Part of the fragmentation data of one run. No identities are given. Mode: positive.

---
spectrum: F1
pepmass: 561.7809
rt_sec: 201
mz: [215.1481, 217.1290, 218.1374, 219.1362, 229.1509, 230.0848, 230.1112, 231.1297, 235.1393, 236.1476, 242.1447, 245.1331, 251.1541, 252.1004, 263.1380, 264.1391, 268.1459, 320.2197, 359.2129, 360.2031, 373.2236, 393.1825, 416.2054, 430.2411, 430.7144, 439.1917, 502.2689, 506.2707, 513.2865, 527.2879, 528.2894, 529.2897, 536.2437, 536.9857, 552.2912, 556.2809]
int: [9, 20, 10, 11, 9, 13, 36, 11, 73, 23, 8, 18, 8, 11, 100, 25, 9, 10, 16, 12, 10, 11, 11, 10, 11, 13, 9, 10, 10, 19, 13, 12, 9, 11, 13, 10]

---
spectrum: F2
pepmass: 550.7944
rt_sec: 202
mz: [116.0710, 133.0591, 136.0790, 155.0806, 183.1519, 211.1410, 213.0890, 217.1362, 223.1449, 230.1142, 231.1165, 232.1207, 235.1449, 236.1485, 240.1713, 245.1312, 246.1352, 252.1366, 261.1223, 263.1400, 264.1427, 337.2235, 338.2323, 342.1821, 344.1937, 360.1956, 365.2209, 366.2181, 399.2110, 420.2245, 479.2646, 496.2536, 497.2704, 507.2613, 508.2612, 512.2888]
int: [3, 1, 5, 1, 7, 2, 6, 10, 1, 100, 17, 1, 16, 3, 1, 13, 2, 4, 1, 13, 2, 12, 2, 1, 1, 4, 8, 3, 3, 1, 1, 1, 4, 4, 1, 1]

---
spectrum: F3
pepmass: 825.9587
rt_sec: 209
mz: [101.0580, 164.9631, 184.1130, 186.1293, 204.1213, 238.9560, 245.8833, 247.8925, 261.9200, 263.9065, 282.1943, 296.1619, 335.9167, 348.1528, 348.2093, 356.8931, 377.2172, 414.2215, 428.2368, 449.1090, 449.9203, 467.9335, 471.9168, 496.9602, 543.2095, 548.2213, 580.3043, 581.9240, 584.8979, 607.2667, 678.1368, 683.8510, 693.9432, 783.0658, 823.0125, 825.9615]
int: [11, 11, 10, 11, 15, 9, 12, 12, 9, 10, 12, 8, 9, 9, 8, 8, 10, 13, 9, 10, 10, 9, 14, 8, 10, 11, 12, 14, 13, 9, 13, 10, 18, 8, 12, 100]

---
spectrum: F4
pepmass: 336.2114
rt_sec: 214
mz: [86.0962, 98.0617, 120.0816, 121.0880, 126.0539, 130.0642, 132.0661, 132.1022, 133.1068, 167.1195, 171.1507, 172.1522, 183.1311, 195.1122, 196.1134, 197.1261, 199.0949, 199.1465, 200.1505, 212.1397, 213.1410, 217.0999, 217.1348, 233.1697, 245.1326, 257.1767, 273.1242, 279.1729, 280.2111, 285.1254, 294.1906, 296.1597, 296.1958, 314.1893, 315.1978, 316.1868]
int: [37, 12, 100, 6, 10, 6, 3, 93, 8, 15, 56, 5, 4, 18, 4, 6, 4, 47, 5, 9, 3, 3, 7, 4, 4, 3, 2, 17, 2, 3, 9, 3, 8, 22, 8, 3]

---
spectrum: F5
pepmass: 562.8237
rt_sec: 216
mz: [118.0890, 120.0857, 167.1201, 171.1493, 172.1510, 195.1136, 199.1061, 199.1427, 200.1443, 215.1393, 227.1031, 244.1319, 245.1176, 246.1221, 247.1313, 249.0759, 292.1673, 326.1729, 327.1664, 341.2019, 342.1792, 343.1808, 344.1827, 345.1889, 358.1574, 358.2212, 391.2129, 427.2645, 454.2936, 455.2439, 455.2696, 463.7612, 472.2399, 472.2882, 504.7805, 556.3152]
int: [22, 8, 12, 31, 10, 12, 20, 38, 8, 10, 23, 7, 10, 9, 7, 6, 9, 16, 9, 9, 14, 7, 100, 32, 6, 13, 6, 15, 7, 12, 12, 8, 8, 10, 7, 9]

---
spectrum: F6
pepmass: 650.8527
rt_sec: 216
mz: [133.0649, 147.0694, 155.0773, 162.0979, 167.0869, 201.0966, 201.1220, 202.1245, 207.1556, 217.1410, 229.1627, 230.0712, 230.1139, 231.1185, 252.1346, 255.1765, 261.1205, 261.1712, 280.1714, 282.1845, 284.1944, 300.1936, 301.1991, 337.2309, 347.1881, 360.1906, 365.2201, 402.2301, 463.2575, 464.2638, 594.3148, 595.3218, 606.7681, 609.3393, 648.3465, 649.3292]
int: [5, 5, 4, 8, 4, 5, 18, 7, 5, 5, 5, 6, 100, 18, 10, 6, 6, 7, 7, 4, 4, 18, 9, 17, 5, 10, 7, 5, 26, 11, 7, 8, 6, 6, 15, 6]

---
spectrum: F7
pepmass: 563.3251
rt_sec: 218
mz: [97.0301, 119.0962, 195.1181, 217.1423, 227.1024, 229.1439, 230.0676, 230.1151, 231.1245, 232.1125, 244.1349, 246.1288, 252.1313, 253.1123, 258.1056, 263.1438, 267.1046, 289.1437, 290.1570, 316.8311, 324.1890, 328.1193, 337.2357, 338.1467, 338.2245, 342.1776, 344.1831, 365.1477, 366.2321, 371.2178, 389.1985, 424.3106, 440.2943, 497.2825, 527.1636, 556.3186]
int: [16, 21, 16, 19, 18, 26, 21, 100, 16, 22, 16, 22, 15, 22, 18, 23, 16, 27, 20, 16, 17, 20, 29, 17, 19, 16, 90, 19, 17, 17, 20, 17, 20, 19, 22, 15]

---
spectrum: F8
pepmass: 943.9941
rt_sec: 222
mz: [155.0537, 155.0723, 197.0425, 229.1601, 245.1100, 284.0756, 291.0789, 291.1879, 292.1879, 299.1052, 317.9477, 346.1572, 368.0308, 401.2917, 404.2467, 412.0284, 449.2417, 454.1717, 467.1450, 483.7690, 502.2889, 505.0763, 527.2899, 536.2139, 582.2039, 600.2831, 608.3155, 663.2599, 714.3574, 748.3683, 777.4733, 788.5461, 811.4405, 913.3370, 940.9743, 943.9907]
int: [7, 5, 4, 7, 5, 9, 6, 7, 7, 6, 4, 4, 7, 5, 8, 7, 5, 4, 6, 5, 9, 4, 4, 4, 5, 4, 5, 5, 6, 4, 5, 5, 4, 4, 7, 100]

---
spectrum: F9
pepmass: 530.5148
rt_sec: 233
mz: [160.0089, 227.1193, 228.1225, 229.1487, 231.1698, 233.1391, 252.8192, 255.0832, 255.1154, 256.1188, 256.8577, 263.1326, 283.1065, 284.1127, 289.0975, 333.9185, 335.2855, 361.1912, 371.8895, 380.1692, 399.2315, 473.3434, 508.9386, 511.2396, 512.2734]
int: [4, 57, 16, 19, 10, 14, 19, 11, 100, 24, 3, 9, 30, 29, 9, 8, 4, 8, 4, 13, 7, 9, 10, 17, 21]

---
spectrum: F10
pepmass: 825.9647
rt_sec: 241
mz: [215.1380, 230.1067, 240.1379, 245.1121, 246.8964, 265.1164, 271.0710, 284.8448, 297.9366, 299.9384, 343.9478, 357.9137, 361.1991, 428.2289, 431.9484, 442.2488, 451.9136, 455.2500, 462.2151, 470.9141, 493.3138, 581.8825, 581.9423, 614.3297, 638.3640, 693.9550, 695.9401, 700.1823, 734.7702, 746.9058, 769.6310, 783.0665, 808.3828, 823.2888, 823.3887, 825.9751]
int: [11, 14, 12, 9, 16, 9, 8, 11, 8, 11, 8, 15, 10, 11, 10, 11, 27, 13, 7, 8, 8, 16, 10, 11, 12, 16, 8, 10, 9, 8, 11, 10, 9, 10, 8, 100]

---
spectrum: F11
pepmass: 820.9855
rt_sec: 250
mz: [86.0979, 98.0589, 155.0749, 183.1478, 197.1324, 204.9658, 230.1027, 245.1408, 248.1049, 313.1889, 317.1443, 335.0776, 360.1914, 360.9907, 367.2284, 374.9372, 376.2152, 383.2031, 398.2009, 405.2128, 446.2794, 473.2759, 474.2845, 496.2635, 506.2957, 531.2932, 547.3107, 572.3351, 574.3185, 588.3237, 657.8351, 658.3843, 755.4464, 777.4413, 807.5121, 813.4786]
int: [17, 9, 9, 16, 10, 9, 12, 9, 11, 12, 8, 10, 8, 8, 10, 10, 20, 10, 12, 11, 14, 100, 16, 9, 9, 12, 9, 11, 9, 11, 11, 9, 10, 9, 11, 10]

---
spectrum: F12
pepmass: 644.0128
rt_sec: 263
mz: [155.0730, 183.0845, 215.1474, 230.1169, 277.1320, 326.2164, 337.2246, 356.8498, 379.1300, 399.1447, 403.8390, 418.9289, 433.1915, 437.7170, 496.2640, 530.0958, 552.1802, 583.0479, 603.0237, 609.3378, 619.0406, 637.1475, 642.4069, 644.0079]
int: [23, 6, 15, 11, 6, 10, 13, 5, 13, 14, 6, 16, 19, 22, 8, 5, 13, 24, 14, 18, 6, 6, 17, 100]

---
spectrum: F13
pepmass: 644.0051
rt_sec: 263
mz: [104.8549, 173.0783, 200.8315, 249.1410, 307.9948, 330.8347, 357.2223, 383.1195, 412.9778, 427.1201, 515.9709, 519.6756, 576.9067, 583.0259, 585.9096, 586.1779, 590.2774, 595.3176, 601.2328, 605.4676, 629.6904, 644.0009]
int: [8, 12, 7, 22, 7, 8, 20, 7, 18, 19, 7, 7, 12, 9, 16, 9, 25, 16, 11, 11, 13, 100]

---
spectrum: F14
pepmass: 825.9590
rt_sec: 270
mz: [93.0614, 191.9476, 199.0936, 245.8988, 263.9095, 266.8924, 275.9046, 319.9372, 351.2298, 385.2424, 396.9878, 403.3029, 406.8384, 428.2078, 443.9560, 447.9330, 449.9143, 457.1790, 467.9438, 561.9050, 580.9302, 581.9349, 582.9168, 583.9723, 597.2991, 693.9455, 693.9899, 695.9114, 695.9559, 765.3391, 790.0429, 821.9811, 825.9679]
int: [4, 9, 11, 9, 17, 16, 17, 17, 4, 12, 6, 7, 6, 9, 4, 9, 16, 4, 13, 3, 6, 9, 11, 8, 4, 20, 15, 10, 4, 3, 10, 6, 100]

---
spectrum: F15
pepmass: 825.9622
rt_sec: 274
mz: [233.0555, 239.1370, 241.9452, 245.8924, 246.9165, 248.9127, 259.0995, 262.8759, 266.8907, 279.0919, 335.9007, 342.1875, 352.7171, 407.8978, 427.1938, 431.9499, 449.9260, 467.8979, 468.9041, 469.9184, 471.9004, 478.2998, 483.0208, 513.2824, 577.8740, 581.9314, 601.9393, 631.7559, 684.9999, 693.9609, 694.9909, 695.9460, 711.8987, 786.4557, 791.0043, 825.9612]
int: [9, 7, 8, 25, 10, 7, 11, 6, 6, 8, 8, 6, 6, 7, 6, 10, 9, 13, 8, 6, 6, 8, 7, 7, 6, 10, 7, 7, 8, 6, 6, 13, 6, 7, 8, 100]

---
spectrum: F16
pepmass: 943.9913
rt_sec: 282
mz: [135.0652, 150.9684, 177.0395, 192.1770, 224.8376, 228.0686, 235.2143, 308.7549, 365.2245, 376.1856, 410.9266, 423.3625, 433.0843, 441.3723, 442.3913, 443.0361, 460.3957, 542.6711, 635.4036, 706.6913, 712.3727, 797.4544, 823.4676, 832.4186, 844.8960, 901.1030, 922.0317, 929.1597, 932.7491, 943.9935]
int: [3, 12, 9, 10, 3, 2, 7, 3, 6, 8, 4, 12, 6, 12, 9, 8, 7, 3, 6, 3, 5, 5, 3, 6, 3, 3, 7, 3, 2, 100]

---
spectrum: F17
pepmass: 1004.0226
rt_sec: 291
mz: [137.0578, 161.0125, 217.1086, 235.1082, 247.1344, 254.8925, 282.1788, 315.1283, 321.3868, 359.0961, 361.0862, 374.6935, 375.6799, 382.0042, 406.9726, 420.9116, 421.1272, 434.1526, 448.1400, 501.1883, 548.7197, 594.3331, 603.3600, 627.7402, 701.9846, 730.1764, 780.9933, 860.7619, 870.9570, 930.1063, 943.7901, 943.9821, 944.0704, 944.2659, 945.0099, 960.1212]
int: [8, 11, 17, 4, 5, 4, 8, 8, 4, 10, 12, 4, 4, 8, 10, 3, 19, 7, 4, 4, 9, 6, 5, 9, 9, 6, 7, 4, 6, 8, 6, 100, 8, 6, 6, 9]

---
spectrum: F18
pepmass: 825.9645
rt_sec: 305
mz: [203.9196, 228.8988, 246.9191, 266.8775, 292.9167, 299.1532, 321.9263, 333.9681, 341.0504, 341.9333, 357.9008, 384.0233, 409.9859, 411.9388, 427.9117, 451.9706, 475.9772, 520.7270, 544.7539, 561.9205, 581.9573, 590.5959, 607.1986, 654.8442, 655.9613, 665.3883, 693.8810, 693.9332, 695.9592, 696.9406, 710.7948, 761.9854, 771.2972, 805.8887, 822.0305, 825.9659]
int: [5, 6, 5, 5, 6, 6, 6, 5, 10, 5, 8, 5, 9, 8, 5, 6, 7, 8, 5, 6, 6, 5, 4, 7, 6, 6, 5, 12, 5, 8, 5, 5, 12, 5, 5, 100]

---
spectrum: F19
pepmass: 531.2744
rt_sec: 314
mz: [91.0503, 101.0206, 111.0413, 119.0858, 120.0899, 133.0664, 134.0696, 135.0803, 157.1065, 171.1155, 177.0899, 187.1210, 235.1483, 236.1548, 237.1643, 243.1050, 247.1291, 253.1621, 263.1263, 264.1273, 277.1096, 279.1247, 307.1154, 308.1169, 397.1996, 398.2050, 411.1830, 531.2736]
int: [1, 2, 2, 100, 14, 12, 2, 2, 2, 1, 1, 1, 4, 2, 2, 3, 1, 1, 25, 5, 2, 1, 4, 2, 7, 3, 5, 25]

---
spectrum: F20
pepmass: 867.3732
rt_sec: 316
mz: [108.8968, 233.0776, 261.0257, 331.1425, 348.0523, 359.2044, 360.9029, 364.6886, 391.2454, 437.1502, 437.1916, 438.2027, 440.2125, 453.1086, 453.1657, 454.0829, 454.1255, 454.1702, 455.1727, 456.2032, 457.1419, 473.2649, 475.0181, 515.0778, 595.3098, 616.3747, 626.9673, 653.0828, 778.0277, 792.7961]
int: [2, 1, 2, 3, 2, 4, 2, 1, 3, 3, 3, 2, 2, 4, 100, 4, 4, 23, 12, 4, 2, 1, 1, 2, 3, 1, 1, 4, 2, 1]

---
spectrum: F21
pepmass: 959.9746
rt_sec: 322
mz: [154.1678, 187.8939, 230.0899, 271.7485, 272.9132, 273.1775, 293.1358, 299.0314, 337.9458, 346.8236, 353.9097, 358.1801, 487.2282, 497.0770, 516.2938, 524.4898, 673.2572, 721.3879, 760.9827, 761.6094, 770.9807, 786.4801, 801.0283, 801.3726, 825.9756, 836.9395, 842.9211, 902.9846, 936.3299, 957.9471, 958.0139, 959.9641]
int: [5, 5, 10, 5, 10, 5, 11, 5, 8, 10, 19, 13, 5, 9, 21, 5, 9, 5, 18, 5, 11, 7, 5, 18, 23, 5, 13, 9, 3, 9, 5, 100]

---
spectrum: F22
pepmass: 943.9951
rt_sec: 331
mz: [98.9158, 228.2280, 239.0464, 294.2987, 381.7996, 412.1836, 416.8818, 430.2708, 433.0171, 438.1930, 457.0177, 461.0220, 496.8723, 531.7980, 541.1515, 613.1054, 662.7057, 691.0751, 719.0212, 743.9034, 795.4232, 815.5949, 881.0500, 886.8130, 943.9898]
int: [17, 3, 8, 3, 3, 3, 3, 4, 4, 2, 3, 9, 4, 5, 9, 10, 3, 3, 8, 6, 10, 3, 3, 4, 100]

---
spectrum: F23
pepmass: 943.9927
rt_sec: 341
mz: [86.0729, 298.8144, 304.3203, 331.3923, 407.1055, 429.4729, 433.7446, 481.2075, 609.0389, 653.7590, 656.1702, 692.0145, 786.2100, 816.7964, 943.9887]
int: [3, 3, 3, 3, 4, 3, 3, 6, 5, 6, 2, 2, 11, 3, 100]

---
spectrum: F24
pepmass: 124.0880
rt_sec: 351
mz: [93.9956, 124.0841]
int: [9, 100]

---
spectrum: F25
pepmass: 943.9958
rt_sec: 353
mz: [108.9653, 225.1431, 323.0599, 357.9797, 374.1839, 492.6901, 513.7452, 535.7383, 690.6110, 721.8879, 840.1463, 852.4987, 881.0058, 897.9278, 911.4216, 943.9974]
int: [3, 3, 7, 8, 11, 4, 6, 3, 6, 6, 6, 3, 8, 3, 6, 100]

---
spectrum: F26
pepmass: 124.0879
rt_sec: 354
mz: [124.0394, 124.0867]
int: [38, 100]

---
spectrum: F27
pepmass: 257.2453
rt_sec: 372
mz: [107.9651, 114.9444, 234.9340]
int: [83, 38, 100]

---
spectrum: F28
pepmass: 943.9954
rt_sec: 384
mz: [164.9321, 175.9229, 227.0578, 258.9492, 264.8721, 291.2282, 315.1832, 331.1755, 336.2507, 344.9490, 350.6573, 398.8550, 409.2186, 566.8566, 716.3362, 728.2255, 781.4892, 831.4585, 917.4110, 942.0940, 943.9846]
int: [10, 6, 15, 17, 5, 8, 18, 12, 5, 12, 5, 11, 13, 7, 5, 12, 9, 9, 5, 6, 100]

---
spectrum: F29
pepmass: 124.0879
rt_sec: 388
mz: [102.9561, 124.0878]
int: [11, 100]

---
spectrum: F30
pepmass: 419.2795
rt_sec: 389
mz: [123.0697, 158.1285, 215.2711, 278.9417, 282.8932, 287.0695, 302.1392, 341.8462, 365.2047, 417.0892, 419.2751]
int: [7, 4, 7, 7, 25, 7, 15, 11, 7, 15, 100]

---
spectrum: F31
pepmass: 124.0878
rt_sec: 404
mz: [105.0540, 115.9634, 124.0894]
int: [4, 13, 100]

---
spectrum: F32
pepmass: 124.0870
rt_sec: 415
mz: [123.0922, 124.0419, 124.0856]
int: [13, 31, 100]

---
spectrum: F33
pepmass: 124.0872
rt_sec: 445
mz: [109.9510, 113.2480, 124.0898]
int: [6, 2, 100]

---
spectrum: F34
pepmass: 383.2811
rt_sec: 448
mz: [133.1698, 139.9385, 144.0879, 176.9249, 323.2666, 367.3524, 383.2762]
int: [6, 6, 6, 6, 19, 15, 100]

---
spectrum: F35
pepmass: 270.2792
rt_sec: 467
mz: [269.1379, 270.2323, 270.2769, 270.3200]
int: [2, 12, 100, 7]

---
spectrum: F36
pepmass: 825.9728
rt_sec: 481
mz: [209.0345, 245.8843, 245.9415, 248.9145, 265.8960, 272.1328, 297.7364, 297.9431, 303.7390, 305.9111, 320.2236, 335.9122, 337.9060, 339.9041, 342.8454, 353.8954, 355.3573, 367.3636, 371.2474, 423.2076, 449.8691, 466.9567, 523.4800, 544.8998, 581.9244, 631.8468, 641.0991, 658.3049, 670.7230, 693.9337, 739.4492, 759.4426, 797.3558, 823.5365, 823.5826, 825.9655]
int: [13, 12, 17, 27, 10, 25, 6, 14, 6, 16, 6, 13, 17, 25, 6, 21, 6, 14, 8, 10, 6, 6, 23, 15, 8, 14, 19, 12, 15, 10, 14, 10, 15, 7, 11, 100]

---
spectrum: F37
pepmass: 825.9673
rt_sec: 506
mz: [245.8977, 246.9200, 257.0159, 265.8431, 265.9005, 273.9346, 280.8350, 281.8510, 326.3931, 337.8970, 346.8040, 355.8824, 364.2198, 369.2310, 407.9396, 418.7476, 423.1681, 434.8716, 466.2282, 472.4379, 475.2862, 509.2843, 545.0700, 547.7493, 555.1464, 581.9219, 583.9328, 626.3768, 696.9693, 796.4203, 803.7668, 821.6068, 822.6104, 823.0175, 825.9733]
int: [14, 17, 7, 8, 19, 22, 16, 13, 7, 14, 14, 15, 14, 20, 12, 11, 5, 7, 18, 4, 5, 14, 6, 6, 7, 24, 8, 7, 18, 7, 7, 13, 14, 7, 100]

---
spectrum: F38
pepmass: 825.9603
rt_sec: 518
mz: [175.7905, 233.1238, 235.8306, 250.9099, 289.0164, 302.9442, 310.8652, 319.9247, 325.8971, 337.9082, 401.2433, 450.8371, 461.0858, 472.9661, 487.1140, 550.3190, 563.2460, 583.9222, 606.6106, 660.4607, 691.0357, 693.9206, 709.3002, 713.9575, 739.4090, 753.3900, 767.4821, 780.7491, 823.0117, 825.9675]
int: [3, 11, 15, 19, 13, 6, 4, 13, 12, 9, 8, 5, 14, 9, 8, 13, 5, 5, 8, 7, 16, 9, 8, 8, 6, 9, 10, 10, 10, 100]

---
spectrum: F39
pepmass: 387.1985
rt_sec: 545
mz: [216.0644, 221.0943, 223.9006, 227.1148, 283.1637, 340.7928, 341.1908, 342.1940, 345.9633, 347.7849, 352.7831, 362.8712, 383.9153, 385.2477, 387.1978]
int: [5, 12, 7, 5, 11, 10, 11, 16, 11, 8, 15, 10, 3, 11, 100]

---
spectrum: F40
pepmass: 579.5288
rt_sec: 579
mz: [95.0884, 109.1064, 117.0652, 167.1135, 195.0641, 256.9767, 269.1346, 275.1295, 283.2843, 299.2685, 301.2340, 305.7892, 307.2412, 308.8357, 326.0135, 353.2779, 357.7612, 369.7971, 388.1444, 391.8401, 423.3466, 561.5406, 565.5084, 565.5481, 577.3865, 579.5280]
int: [11, 16, 7, 11, 11, 6, 8, 7, 14, 5, 4, 4, 11, 4, 4, 9, 4, 8, 9, 4, 4, 5, 12, 7, 8, 100]

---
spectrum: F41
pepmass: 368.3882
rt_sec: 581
mz: [83.0866, 115.0722, 190.8924, 191.1059, 245.1585, 256.2651, 258.0838, 284.1012, 323.0490, 345.0853, 368.3915]
int: [13, 10, 3, 5, 6, 7, 3, 10, 5, 3, 100]

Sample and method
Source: Staphylococcus aureus
MS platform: maXis
Sample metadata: material: bacterial isolate extract; extract: ethyl acetate/methanol 50/50, SPE Oasis HLB; clinical group: atopic dermatitis
Project: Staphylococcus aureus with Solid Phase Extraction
